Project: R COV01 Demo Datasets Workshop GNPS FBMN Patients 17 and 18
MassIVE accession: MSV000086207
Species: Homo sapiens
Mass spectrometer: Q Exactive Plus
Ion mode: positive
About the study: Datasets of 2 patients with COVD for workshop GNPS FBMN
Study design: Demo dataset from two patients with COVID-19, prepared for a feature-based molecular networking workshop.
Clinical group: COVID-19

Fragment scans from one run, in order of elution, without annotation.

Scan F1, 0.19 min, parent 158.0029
55.9352 | 13; 70.9425 | 5; 72.9378 | 4; 78.9976 | 10; 97.0080 | 41; 106.9922 | 27; 111.9685 | 9; 112.0759 | 3; 125.0026 | 100; 128.9508 | 7; 129.9789 | 5; 135.9454 | 4; 146.9612 | 9; 153.9558 | 5

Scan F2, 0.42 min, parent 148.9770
79.0547 | 40; 91.0542 | 42; 93.0704 | 100; 96.9483 | 40; 103.0546 | 43; 107.0856 | 40; 121.0283 | 57; 121.0645 | 74; 131.0320 | 27; 131.0488 | 63; 139.0284 | 64; 148.9767 | 38

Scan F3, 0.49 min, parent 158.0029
55.9352 | 14; 70.9424 | 5; 72.9378 | 4; 78.9976 | 11; 88.9528 | 3; 97.0080 | 39; 106.9922 | 23; 111.9686 | 7; 112.0758 | 3; 125.0026 | 100; 125.9613 | 3; 128.9509 | 7; 129.9790 | 5; 135.9454 | 4; 146.9612 | 8; 153.9557 | 6

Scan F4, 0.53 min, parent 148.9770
65.0394 | 38; 79.0547 | 75; 81.0708 | 41; 81.9812 | 27; 93.0703 | 100; 95.0659 | 28; 103.0547 | 44; 105.9633 | 27; 107.0857 | 53; 121.0648 | 57; 121.1012 | 50; 125.9610 | 34; 131.0491 | 47; 139.0291 | 81

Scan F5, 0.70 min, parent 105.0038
68.9829 | 48; 86.9932 | 76; 105.0036 | 100

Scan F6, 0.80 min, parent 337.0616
62.9825 | 4; 80.9484 | 50; 82.9454 | 24; 90.9771 | 9; 96.9221 | 6; 98.9195 | 3; 132.0031 | 11; 138.0524 | 4; 146.0186 | 5; 164.0293 | 2; 175.0453 | 5; 178.0084 | 3; 203.0764 | 7; 204.0241 | 14; 208.8907 | 2; 216.9225 | 4; 217.0559 | 2; 218.9194 | 7; 221.0870 | 2; 233.0505 | 3; 247.0666 | 3; 261.0453 | 2; 268.8653 | 5; 278.8925 | 14; 279.0558 | 11; 337.0617 | 100

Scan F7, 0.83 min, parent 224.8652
62.9825 | 5; 96.9221 | 14; 98.9193 | 16; 104.9926 | 100; 116.9924 | 15; 135.0027 | 9; 165.0133 | 4

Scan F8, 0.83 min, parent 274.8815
72.0814 | 3; 74.0968 | 4; 80.9484 | 100; 82.9453 | 4; 90.9772 | 10; 96.9222 | 55; 98.9193 | 48; 100.9173 | 3; 118.0863 | 3; 132.0607 | 3; 156.0419 | 46; 157.0458 | 42; 158.0399 | 99; 180.9038 | 11; 203.0097 | 15; 206.8934 | 8; 207.0139 | 28; 212.0150 | 16; 214.8925 | 9; 216.9226 | 6; 224.0144 | 3; 238.8620 | 4; 245.0204 | 8; 254.0253 | 4

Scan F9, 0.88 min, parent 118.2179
58.0659 | 82; 59.0737 | 100

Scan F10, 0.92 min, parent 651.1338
62.9824 | 6; 132.0031 | 4; 182.0418 | 4; 199.9903 | 6; 204.0237 | 3; 255.0322 | 3; 257.0475 | 3; 269.0478 | 19; 287.0587 | 6; 301.0375 | 6; 315.0793 | 84; 359.0427 | 53; 651.1326 | 100

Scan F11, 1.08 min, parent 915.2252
56.9656 | 11; 164.0231 | 3; 199.0750 | 6; 225.0543 | 12; 243.0649 | 18; 261.0750 | 4; 269.0441 | 6; 287.0544 | 31; 305.0649 | 19; 315.0800 | 3; 331.0471 | 77; 349.0548 | 4; 623.1346 | 100

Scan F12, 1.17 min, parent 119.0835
55.0550 | 5; 56.0584 | 12; 72.0814 | 29; 73.0847 | 100
